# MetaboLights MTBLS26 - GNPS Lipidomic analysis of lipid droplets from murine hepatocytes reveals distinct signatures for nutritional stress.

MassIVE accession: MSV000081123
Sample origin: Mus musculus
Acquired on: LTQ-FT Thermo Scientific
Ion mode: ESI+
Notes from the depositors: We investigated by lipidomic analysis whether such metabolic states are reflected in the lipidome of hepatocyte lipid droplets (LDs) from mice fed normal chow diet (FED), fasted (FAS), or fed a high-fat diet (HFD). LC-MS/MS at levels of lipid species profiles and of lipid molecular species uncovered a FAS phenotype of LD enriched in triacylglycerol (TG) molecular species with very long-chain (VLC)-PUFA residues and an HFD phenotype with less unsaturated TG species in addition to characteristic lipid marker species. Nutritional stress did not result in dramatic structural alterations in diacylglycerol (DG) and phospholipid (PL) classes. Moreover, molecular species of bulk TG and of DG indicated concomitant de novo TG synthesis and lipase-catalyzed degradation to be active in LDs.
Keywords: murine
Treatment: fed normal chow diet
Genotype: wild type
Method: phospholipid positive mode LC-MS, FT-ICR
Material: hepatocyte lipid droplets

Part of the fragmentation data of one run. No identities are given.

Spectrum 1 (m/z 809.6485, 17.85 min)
1) m=792.563 h=90
2) m=750.206 h=95
3) m=648.378 h=47
4) m=647.476 h=17
5) m=626.389 h=20
6) m=488.459 h=33
7) m=487.498 h=37
8) m=464.488 h=64
9) m=463.392 h=100
10) m=293.183 h=18

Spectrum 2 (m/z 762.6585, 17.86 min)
1) m=745.605 h=100
2) m=744.543 h=32
3) m=601.465 h=57
4) m=600.486 h=27
5) m=465.339 h=26
6) m=464.388 h=21
7) m=463.336 h=23
8) m=440.348 h=21
9) m=184.994 h=19
10) m=183.987 h=68

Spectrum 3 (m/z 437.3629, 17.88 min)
1) m=237.159 h=100
2) m=219.082 h=31
3) m=201.063 h=29
4) m=149.040 h=14
5) m=137.001 h=10
6) m=135.003 h=30
7) m=126.948 h=49
8) m=122.991 h=13
9) m=120.959 h=23
10) m=108.976 h=16

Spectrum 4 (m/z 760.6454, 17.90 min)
1) m=743.492 h=100
2) m=725.429 h=6
3) m=599.442 h=42
4) m=487.265 h=8
5) m=465.354 h=6
6) m=463.306 h=27
7) m=439.329 h=40
8) m=287.168 h=12
9) m=269.297 h=6
10) m=183.956 h=60

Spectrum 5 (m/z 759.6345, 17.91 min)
1) m=742.422 h=100
2) m=598.565 h=20
3) m=597.526 h=8
4) m=464.156 h=13
5) m=463.126 h=7
6) m=439.465 h=9
7) m=438.392 h=52
8) m=437.425 h=44
9) m=185.107 h=23
10) m=184.095 h=62

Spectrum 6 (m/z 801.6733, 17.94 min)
1) m=784.580 h=23
2) m=755.248 h=15
3) m=660.633 h=72
4) m=657.457 h=21
5) m=573.475 h=34
6) m=533.334 h=25
7) m=473.236 h=21
8) m=463.321 h=14
9) m=185.033 h=19
10) m=184.041 h=100

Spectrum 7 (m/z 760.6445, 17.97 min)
1) m=743.446 h=100
2) m=725.479 h=6
3) m=599.459 h=52
4) m=487.281 h=9
5) m=465.326 h=7
6) m=463.318 h=30
7) m=439.339 h=44
8) m=287.148 h=12
9) m=269.231 h=7
10) m=183.985 h=66

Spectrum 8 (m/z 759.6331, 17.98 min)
1) m=742.568 h=100
2) m=742.043 h=13
3) m=598.202 h=26
4) m=466.510 h=11
5) m=464.236 h=11
6) m=444.290 h=8
7) m=438.434 h=26
8) m=437.187 h=26
9) m=287.242 h=19
10) m=183.958 h=63

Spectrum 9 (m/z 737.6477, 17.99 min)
1) m=720.580 h=20
2) m=593.390 h=10
3) m=576.456 h=100
4) m=575.483 h=33
5) m=466.349 h=12
6) m=465.354 h=9
7) m=464.295 h=75
8) m=463.311 h=54
9) m=440.350 h=56
10) m=439.384 h=46

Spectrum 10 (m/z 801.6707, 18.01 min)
1) m=755.691 h=11
2) m=660.610 h=33
3) m=657.503 h=16
4) m=573.451 h=35
5) m=547.548 h=9
6) m=545.520 h=12
7) m=533.501 h=21
8) m=463.349 h=10
9) m=185.088 h=14
10) m=184.039 h=100

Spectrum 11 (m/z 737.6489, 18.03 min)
1) m=720.467 h=20
2) m=593.391 h=7
3) m=576.457 h=100
4) m=575.498 h=32
5) m=466.305 h=9
6) m=465.380 h=9
7) m=464.354 h=71
8) m=463.333 h=46
9) m=440.337 h=52
10) m=439.332 h=44

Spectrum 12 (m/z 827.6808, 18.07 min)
1) m=809.528 h=59
2) m=781.494 h=100
3) m=757.887 h=24
4) m=683.437 h=19
5) m=599.411 h=38
6) m=571.495 h=69
7) m=543.098 h=22
8) m=463.329 h=27
9) m=439.362 h=53
10) m=343.329 h=26

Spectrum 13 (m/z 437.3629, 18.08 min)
1) m=237.115 h=100
2) m=219.083 h=30
3) m=201.055 h=26
4) m=149.048 h=15
5) m=137.021 h=9
6) m=134.979 h=31
7) m=126.960 h=43
8) m=122.950 h=14
9) m=120.967 h=21
10) m=108.935 h=15

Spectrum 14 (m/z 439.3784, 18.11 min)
1) m=239.067 h=70
2) m=238.225 h=12
3) m=221.156 h=9
4) m=165.008 h=7
5) m=151.032 h=11
6) m=137.013 h=17
7) m=126.943 h=100
8) m=122.996 h=30
9) m=110.946 h=8
10) m=108.970 h=45

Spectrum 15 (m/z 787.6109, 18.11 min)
1) m=770.523 h=40
2) m=626.525 h=14
3) m=625.447 h=9
4) m=466.313 h=15
5) m=465.345 h=10
6) m=442.398 h=9
7) m=441.310 h=14
8) m=440.384 h=14
9) m=184.989 h=14
10) m=183.965 h=100

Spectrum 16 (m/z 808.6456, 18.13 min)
1) m=791.624 h=20
2) m=749.368 h=100
3) m=647.536 h=7
4) m=628.530 h=6
5) m=625.591 h=14
6) m=511.370 h=7
7) m=487.329 h=20
8) m=463.296 h=31
9) m=311.209 h=6
10) m=183.979 h=7

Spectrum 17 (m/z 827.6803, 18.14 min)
1) m=809.724 h=47
2) m=781.454 h=100
3) m=601.366 h=14
4) m=599.604 h=19
5) m=571.504 h=53
6) m=543.604 h=28
7) m=489.409 h=10
8) m=463.402 h=19
9) m=439.475 h=44
10) m=343.231 h=39

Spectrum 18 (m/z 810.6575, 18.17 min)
1) m=793.488 h=36
2) m=649.351 h=16
3) m=630.563 h=13
4) m=511.397 h=12
5) m=465.329 h=100
6) m=463.460 h=6
7) m=311.285 h=14
8) m=293.265 h=9
9) m=265.185 h=5
10) m=183.938 h=40

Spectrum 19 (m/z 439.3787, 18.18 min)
1) m=239.041 h=84
2) m=238.136 h=8
3) m=221.081 h=12
4) m=165.032 h=10
5) m=151.028 h=8
6) m=137.015 h=18
7) m=126.927 h=100
8) m=124.988 h=8
9) m=122.988 h=31
10) m=108.930 h=51

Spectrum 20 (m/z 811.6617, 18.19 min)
1) m=794.678 h=51
2) m=794.080 h=19
3) m=793.558 h=14
4) m=650.393 h=37
5) m=649.530 h=28
6) m=631.728 h=25
7) m=466.306 h=100
8) m=465.276 h=85
9) m=464.407 h=16
10) m=183.932 h=96

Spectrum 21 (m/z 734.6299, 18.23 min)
1) m=717.452 h=44
2) m=699.470 h=10
3) m=573.375 h=100
4) m=463.464 h=61
5) m=462.922 h=6
6) m=461.373 h=11
7) m=439.434 h=18
8) m=437.262 h=44
9) m=261.154 h=5
10) m=184.025 h=11

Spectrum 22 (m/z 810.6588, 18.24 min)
1) m=793.422 h=37
2) m=751.454 h=9
3) m=649.361 h=26
4) m=630.625 h=6
5) m=511.218 h=17
6) m=465.307 h=100
7) m=463.418 h=10
8) m=311.227 h=20
9) m=293.211 h=18
10) m=184.067 h=29

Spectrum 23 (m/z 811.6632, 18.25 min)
1) m=794.612 h=59
2) m=752.493 h=14
3) m=650.489 h=30
4) m=649.536 h=16
5) m=631.542 h=24
6) m=511.471 h=16
7) m=466.347 h=100
8) m=465.314 h=89
9) m=311.093 h=21
10) m=184.084 h=85

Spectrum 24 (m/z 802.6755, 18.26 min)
1) m=784.430 h=29
2) m=774.451 h=14
3) m=759.454 h=100
4) m=756.297 h=32
5) m=658.556 h=32
6) m=546.629 h=12
7) m=534.492 h=20
8) m=533.366 h=20
9) m=502.779 h=11
10) m=184.070 h=29

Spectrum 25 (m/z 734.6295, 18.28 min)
1) m=717.408 h=54
2) m=573.436 h=100
3) m=465.374 h=10
4) m=463.401 h=61
5) m=461.266 h=10
6) m=439.274 h=22
7) m=437.366 h=30
8) m=311.328 h=5
9) m=261.267 h=8
10) m=184.003 h=14

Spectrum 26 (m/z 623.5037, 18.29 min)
1) m=367.258 h=21
2) m=337.259 h=42
3) m=313.204 h=100
4) m=293.133 h=21
5) m=269.162 h=14
6) m=211.130 h=14
7) m=185.061 h=13
8) m=183.116 h=11
9) m=171.026 h=15
10) m=169.110 h=12

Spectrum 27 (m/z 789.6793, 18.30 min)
1) m=771.545 h=14
2) m=645.376 h=100
3) m=623.406 h=10
4) m=533.309 h=89
5) m=509.326 h=17
6) m=485.245 h=16
7) m=461.305 h=33
8) m=439.285 h=15
9) m=351.162 h=29
10) m=183.927 h=28

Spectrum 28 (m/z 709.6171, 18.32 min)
1) m=692.691 h=18
2) m=664.157 h=9
3) m=548.395 h=100
4) m=547.366 h=24
5) m=464.338 h=58
6) m=463.331 h=22
7) m=438.321 h=41
8) m=437.432 h=31
9) m=412.381 h=54
10) m=411.304 h=46

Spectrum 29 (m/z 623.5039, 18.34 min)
1) m=367.150 h=22
2) m=337.204 h=52
3) m=313.233 h=100
4) m=293.126 h=22
5) m=239.105 h=16
6) m=212.990 h=14
7) m=201.151 h=15
8) m=183.024 h=14
9) m=171.086 h=15
10) m=169.093 h=17

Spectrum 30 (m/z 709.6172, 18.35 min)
1) m=692.537 h=22
2) m=548.420 h=100
3) m=547.501 h=29
4) m=466.363 h=10
5) m=464.269 h=56
6) m=463.319 h=26
7) m=438.330 h=49
8) m=437.277 h=19
9) m=412.264 h=37
10) m=411.238 h=29

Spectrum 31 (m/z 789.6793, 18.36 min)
1) m=771.508 h=13
2) m=645.412 h=100
3) m=623.400 h=13
4) m=533.318 h=91
5) m=509.286 h=15
6) m=485.310 h=10
7) m=461.280 h=32
8) m=439.314 h=14
9) m=351.154 h=32
10) m=184.002 h=27

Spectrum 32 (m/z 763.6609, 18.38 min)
1) m=746.528 h=100
2) m=619.437 h=74
3) m=602.435 h=78
4) m=601.408 h=24
5) m=509.266 h=47
6) m=507.270 h=39
7) m=464.268 h=37
8) m=463.355 h=26
9) m=441.333 h=23
10) m=183.924 h=30

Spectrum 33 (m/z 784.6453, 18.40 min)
1) m=767.511 h=29
2) m=623.424 h=19
3) m=511.311 h=14
4) m=463.323 h=14
5) m=439.338 h=100
6) m=313.192 h=4
7) m=311.154 h=20
8) m=293.171 h=13
9) m=269.131 h=3
10) m=201.038 h=3

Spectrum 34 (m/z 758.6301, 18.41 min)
1) m=741.723 h=53
2) m=741.212 h=60
3) m=657.191 h=18
4) m=597.491 h=48
5) m=561.475 h=19
6) m=485.531 h=39
7) m=463.234 h=19
8) m=439.383 h=31
9) m=437.341 h=54
10) m=184.117 h=100

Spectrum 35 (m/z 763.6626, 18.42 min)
1) m=746.459 h=100
2) m=619.389 h=27
3) m=602.466 h=68
4) m=601.490 h=23
5) m=466.327 h=25
6) m=465.350 h=15
7) m=464.352 h=22
8) m=441.289 h=17
9) m=440.370 h=17
10) m=184.016 h=18

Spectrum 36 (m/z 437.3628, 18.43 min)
1) m=237.107 h=100
2) m=219.095 h=29
3) m=201.062 h=26
4) m=149.021 h=15
5) m=137.000 h=10
6) m=135.000 h=28
7) m=126.943 h=45
8) m=122.959 h=15
9) m=120.979 h=23
10) m=108.942 h=16

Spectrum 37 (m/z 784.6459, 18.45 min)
1) m=767.487 h=25
2) m=623.426 h=16
3) m=511.288 h=14
4) m=463.314 h=10
5) m=439.303 h=100
6) m=313.228 h=4
7) m=311.186 h=20
8) m=293.141 h=12
9) m=227.101 h=3
10) m=201.085 h=3

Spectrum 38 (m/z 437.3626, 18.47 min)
1) m=237.166 h=100
2) m=219.096 h=31
3) m=201.056 h=26
4) m=149.042 h=18
5) m=136.988 h=11
6) m=135.002 h=33
7) m=126.947 h=48
8) m=123.005 h=13
9) m=120.950 h=23
10) m=108.972 h=15

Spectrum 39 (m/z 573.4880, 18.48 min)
1) m=499.411 h=37
2) m=337.200 h=56
3) m=319.196 h=98
4) m=313.233 h=100
5) m=311.197 h=34
6) m=263.151 h=81
7) m=245.157 h=28
8) m=237.126 h=74
9) m=219.093 h=32
10) m=134.987 h=30

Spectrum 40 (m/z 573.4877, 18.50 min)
1) m=499.381 h=31
2) m=337.271 h=39
3) m=319.193 h=99
4) m=313.192 h=100
5) m=311.273 h=30
6) m=263.142 h=67
7) m=245.131 h=35
8) m=237.143 h=70
9) m=163.100 h=30
10) m=149.008 h=29

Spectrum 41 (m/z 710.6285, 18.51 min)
1) m=693.509 h=14
2) m=549.404 h=100
3) m=467.416 h=3
4) m=465.316 h=27
5) m=464.375 h=7
6) m=439.285 h=46
7) m=438.398 h=3
8) m=437.314 h=72
9) m=412.345 h=4
10) m=411.267 h=10

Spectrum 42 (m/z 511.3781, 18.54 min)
1) m=293.132 h=40
2) m=201.033 h=100
3) m=199.034 h=25
4) m=197.054 h=23
5) m=183.021 h=25
6) m=171.008 h=25
7) m=157.011 h=23
8) m=144.956 h=32
9) m=130.966 h=29
10) m=128.913 h=24

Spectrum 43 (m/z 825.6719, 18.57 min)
1) m=807.535 h=59
2) m=681.221 h=12
3) m=663.458 h=24
4) m=645.681 h=100
5) m=599.360 h=16
6) m=571.495 h=32
7) m=569.566 h=31
8) m=551.444 h=15
9) m=543.447 h=13
10) m=311.318 h=10

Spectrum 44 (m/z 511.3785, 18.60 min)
1) m=367.206 h=27
2) m=293.184 h=33
3) m=211.099 h=21
4) m=201.058 h=100
5) m=185.060 h=22
6) m=183.032 h=22
7) m=171.012 h=25
8) m=156.943 h=21
9) m=144.984 h=28
10) m=131.003 h=27

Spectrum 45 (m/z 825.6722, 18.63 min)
1) m=808.484 h=25
2) m=807.753 h=52
3) m=663.581 h=48
4) m=645.400 h=36
5) m=644.570 h=100
6) m=597.434 h=58
7) m=571.534 h=35
8) m=569.437 h=68
9) m=480.508 h=46
10) m=479.338 h=46

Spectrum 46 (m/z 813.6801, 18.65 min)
1) m=796.559 h=87
2) m=795.574 h=37
3) m=652.508 h=24
4) m=651.441 h=22
5) m=468.363 h=48
6) m=467.389 h=100
7) m=466.364 h=39
8) m=465.361 h=33
9) m=311.198 h=20
10) m=183.998 h=38

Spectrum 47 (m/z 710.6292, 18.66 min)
1) m=693.520 h=13
2) m=665.442 h=2
3) m=549.441 h=100
4) m=548.629 h=6
5) m=465.461 h=22
6) m=439.328 h=50
7) m=437.346 h=77
8) m=436.775 h=2
9) m=412.336 h=3
10) m=411.330 h=16

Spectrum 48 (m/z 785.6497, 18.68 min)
1) m=768.475 h=36
2) m=624.403 h=23
3) m=623.428 h=9
4) m=512.320 h=17
5) m=440.336 h=100
6) m=439.303 h=99
7) m=312.146 h=18
8) m=311.167 h=23
9) m=294.132 h=10
10) m=293.156 h=15

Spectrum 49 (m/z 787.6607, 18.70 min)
1) m=770.459 h=100
2) m=626.437 h=38
3) m=625.450 h=12
4) m=466.342 h=46
5) m=465.308 h=36
6) m=442.312 h=14
7) m=441.317 h=27
8) m=440.309 h=31
9) m=439.295 h=16
10) m=183.981 h=36

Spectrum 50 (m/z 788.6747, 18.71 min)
1) m=771.473 h=100
2) m=770.556 h=34
3) m=627.450 h=39
4) m=626.424 h=23
5) m=467.322 h=50
6) m=466.358 h=45
7) m=465.317 h=24
8) m=441.313 h=22
9) m=440.316 h=22
10) m=183.989 h=92

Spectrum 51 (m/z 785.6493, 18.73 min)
1) m=768.497 h=36
2) m=624.419 h=21
3) m=512.356 h=16
4) m=511.297 h=10
5) m=440.336 h=100
6) m=439.313 h=89
7) m=312.175 h=14
8) m=311.184 h=23
9) m=294.296 h=9
10) m=293.126 h=14

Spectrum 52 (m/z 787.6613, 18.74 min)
1) m=770.501 h=100
2) m=626.403 h=37
3) m=625.414 h=14
4) m=466.312 h=47
5) m=465.300 h=34
6) m=442.300 h=14
7) m=441.347 h=23
8) m=440.327 h=34
9) m=439.321 h=15
10) m=183.943 h=33

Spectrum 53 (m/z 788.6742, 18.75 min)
1) m=771.461 h=100
2) m=770.552 h=19
3) m=627.430 h=39
4) m=626.494 h=20
5) m=467.314 h=60
6) m=466.344 h=38
7) m=465.358 h=25
8) m=441.285 h=19
9) m=287.153 h=17
10) m=183.972 h=80

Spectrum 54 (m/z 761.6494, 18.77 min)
1) m=744.430 h=100
2) m=600.438 h=47
3) m=599.517 h=12
4) m=488.348 h=15
5) m=464.324 h=15
6) m=440.333 h=65
7) m=439.335 h=53
8) m=288.150 h=17
9) m=287.179 h=20
10) m=183.988 h=15

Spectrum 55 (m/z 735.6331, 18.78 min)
1) m=700.795 h=100
2) m=574.532 h=88
3) m=478.805 h=34
4) m=478.278 h=55
5) m=463.440 h=36
6) m=462.350 h=71
7) m=461.425 h=42
8) m=440.255 h=36
9) m=437.371 h=100
10) m=261.047 h=73

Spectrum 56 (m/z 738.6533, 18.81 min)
1) m=721.427 h=14
2) m=577.433 h=100
3) m=576.477 h=43
4) m=575.447 h=8
5) m=465.331 h=76
6) m=464.310 h=58
7) m=463.338 h=20
8) m=441.286 h=38
9) m=440.357 h=52
10) m=439.383 h=30

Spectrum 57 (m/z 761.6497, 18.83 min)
1) m=744.410 h=100
2) m=600.418 h=46
3) m=488.347 h=19
4) m=464.367 h=11
5) m=440.315 h=79
6) m=439.321 h=61
7) m=288.174 h=21
8) m=287.149 h=23
9) m=269.150 h=11
10) m=183.999 h=17

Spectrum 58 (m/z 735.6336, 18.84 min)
1) m=718.266 h=93
2) m=574.340 h=47
3) m=480.408 h=14
4) m=466.564 h=16
5) m=464.410 h=100
6) m=463.489 h=38
7) m=440.448 h=68
8) m=439.504 h=40
9) m=437.445 h=30
10) m=184.208 h=21

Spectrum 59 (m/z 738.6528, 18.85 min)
1) m=721.377 h=14
2) m=577.421 h=100
3) m=576.437 h=47
4) m=575.484 h=10
5) m=465.345 h=76
6) m=464.382 h=60
7) m=463.369 h=20
8) m=441.324 h=37
9) m=440.313 h=50
10) m=439.312 h=29

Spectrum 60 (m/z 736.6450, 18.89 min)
1) m=719.409 h=10
2) m=575.935 h=2
3) m=575.416 h=100
4) m=465.373 h=7
5) m=463.324 h=98
6) m=439.305 h=76
7) m=437.291 h=3
8) m=313.263 h=2
9) m=263.151 h=6
10) m=245.121 h=3
